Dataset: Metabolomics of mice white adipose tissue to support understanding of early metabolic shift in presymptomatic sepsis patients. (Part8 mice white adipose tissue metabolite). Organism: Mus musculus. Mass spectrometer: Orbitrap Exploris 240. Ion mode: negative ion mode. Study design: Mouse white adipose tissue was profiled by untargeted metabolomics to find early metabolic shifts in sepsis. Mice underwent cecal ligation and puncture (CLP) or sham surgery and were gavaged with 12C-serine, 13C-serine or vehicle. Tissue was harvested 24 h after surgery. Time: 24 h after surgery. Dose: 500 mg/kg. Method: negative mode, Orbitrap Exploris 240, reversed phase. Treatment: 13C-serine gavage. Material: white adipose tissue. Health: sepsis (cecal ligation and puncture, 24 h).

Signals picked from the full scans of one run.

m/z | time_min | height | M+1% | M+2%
211.918 | 0.08 | 6.1e5 | - | -
132.868 | 0.09 | 1.1e6 | - | -
135.902 | 0.11 | 1.7e6 | - | -
137.899 | 0.11 | 5.3e5 | - | -
145.931 | 0.13 | 2.2e6 | - | -
231.932 | 0.16 | 6.3e5 | - | -
187.942 | 0.16 | 5.6e5 | - | -
102.949 | 0.17 | 7.4e5 | - | -
132.868 | 0.18 | 1.6e6 | - | -
146.939 | 0.21 | 2.4e6 | 2 | -
190.928 | 0.21 | 1.4e6 | 2 | -
198.936 | 0.21 | 1.1e6 | - | -
98.907 | 0.21 | 4.0e5 | - | -
155.874 | 0.22 | 7.3e5 | - | -
336.859 | 0.22 | 6.2e5 | - | -
180.900 | 0.22 | 3.4e5 | - | -
157.872 | 0.23 | 5.2e5 | - | -
134.865 | 0.28 | 1.6e6 | - | -
136.863 | 0.31 | 5.4e5 | - | -
145.931 | 0.35 | 1.6e6 | - | -
135.902 | 0.35 | 1.3e6 | - | -
112.986 | 0.43 | 3.6e5 | - | -
197.902 | 0.54 | 5.5e5 | - | -
102.949 | 0.76 | 3.5e5 | - | -
125.873 | 0.81 | 1.2e6 | - | -
127.870 | 0.81 | 7.7e5 | - | -
205.840 | 0.81 | 3.9e5 | - | -
207.837 | 0.81 | 3.8e5 | - | -
215.868 | 0.83 | 1.4e6 | 2 | 68
235.926 | 0.92 | 2.2e6 | 5 | -
145.931 | 0.92 | 2.1e6 | - | -
135.902 | 0.92 | 1.6e6 | - | -
102.949 | 0.92 | 3.9e5 | - | -
162.839 | 0.92 | 3.6e5 | - | -
225.897 | 0.93 | 1.8e6 | 3 | 34
160.842 | 0.97 | 3.5e5 | - | -
256.955 | 0.99 | 4.7e5 | - | -
178.978 | 1.00 | 6.5e6 | 3 | 1
206.973 | 1.00 | 5.0e6 | 5 | 1
134.988 | 1.00 | 6.3e5 | - | -
207.931 | 1.01 | 9.8e5 | - | -
174.956 | 1.02 | 1.8e7 | 4 | 1
146.961 | 1.02 | 3.9e6 | 2 | -
158.978 | 1.02 | 3.4e6 | 13 | 15
288.936 | 1.02 | 2.3e6 | 15 | 12
304.914 | 1.02 | 2.2e6 | - | -
130.984 | 1.02 | 1.4e6 | 2 | 14
272.959 | 1.02 | 1.0e6 | 26 | 27
418.894 | 1.02 | 6.3e5 | 21 | 12
434.871 | 1.02 | 5.4e5 | - | -
114.989 | 1.02 | 5.0e5 | 12 | 15
320.886 | 1.02 | 4.9e5 | 7 | 12
157.872 | 1.07 | 9.4e5 | - | -
178.880 | 1.08 | 5.8e5 | - | -
112.986 | 1.09 | 2.1e7 | 2 | -
248.960 | 1.09 | 4.4e6 | - | -
128.960 | 1.09 | 3.1e6 | - | -
164.957 | 1.09 | 3.0e6 | - | -
264.934 | 1.09 | 2.8e6 | - | -
180.973 | 1.09 | 2.4e6 | 3 | -
332.922 | 1.09 | 1.8e6 | - | -
316.948 | 1.09 | 1.7e6 | - | -
254.926 | 1.09 | 1.6e6 | - | -
280.908 | 1.09 | 9.6e5 | - | -
196.947 | 1.09 | 7.7e5 | - | -
232.944 | 1.09 | 5.2e5 | - | -
213.086 | 1.09 | 5.1e5 | - | -
96.970 | 1.10 | 9.2e6 | - | -
78.959 | 1.10 | 1.8e6 | - | -
92.928 | 1.11 | 2.2e6 | - | -
94.925 | 1.11 | 1.6e6 | - | -
102.957 | 1.11 | 1.4e6 | - | -
140.012 | 1.11 | 1.2e6 | - | -
154.928 | 1.11 | 7.2e5 | - | -
273.038 | 1.11 | 4.8e5 | - | -
160.842 | 1.12 | 2.5e7 | 2 | 102
215.033 | 1.12 | 9.5e6 | - | -
164.836 | 1.12 | 8.4e6 | 2 | 10
217.030 | 1.12 | 3.1e6 | 7 | -
259.022 | 1.12 | 1.6e6 | 11 | -
158.847 | 1.12 | 1.5e6 | - | -
136.863 | 1.12 | 7.7e5 | - | -
110.899 | 1.12 | 4.0e5 | - | -
197.808 | 1.13 | 1.1e8 | 2 | 46
195.811 | 1.13 | 8.9e7 | 2 | 1
201.802 | 1.13 | 1.1e7 | 2 | 7
193.816 | 1.13 | 5.3e6 | - | -
132.868 | 1.13 | 2.2e6 | - | -
202.079 | 1.13 | 2.0e6 | 10 | -
225.062 | 1.13 | 1.3e6 | 9 | -
104.035 | 1.13 | 1.2e6 | 7 | -
181.966 | 1.13 | 9.1e5 | - | -
171.006 | 1.13 | 4.7e5 | - | -
179.056 | 1.13 | 4.3e5 | - | -
199.793 | 1.13 | 3.8e5 | - | -
132.030 | 1.14 | 2.3e6 | 6 | -
154.062 | 1.14 | 1.6e6 | - | -
110.985 | 1.14 | 1.5e6 | - | -
161.850 | 1.14 | 8.7e5 | - | -
163.847 | 1.14 | 8.0e5 | - | -
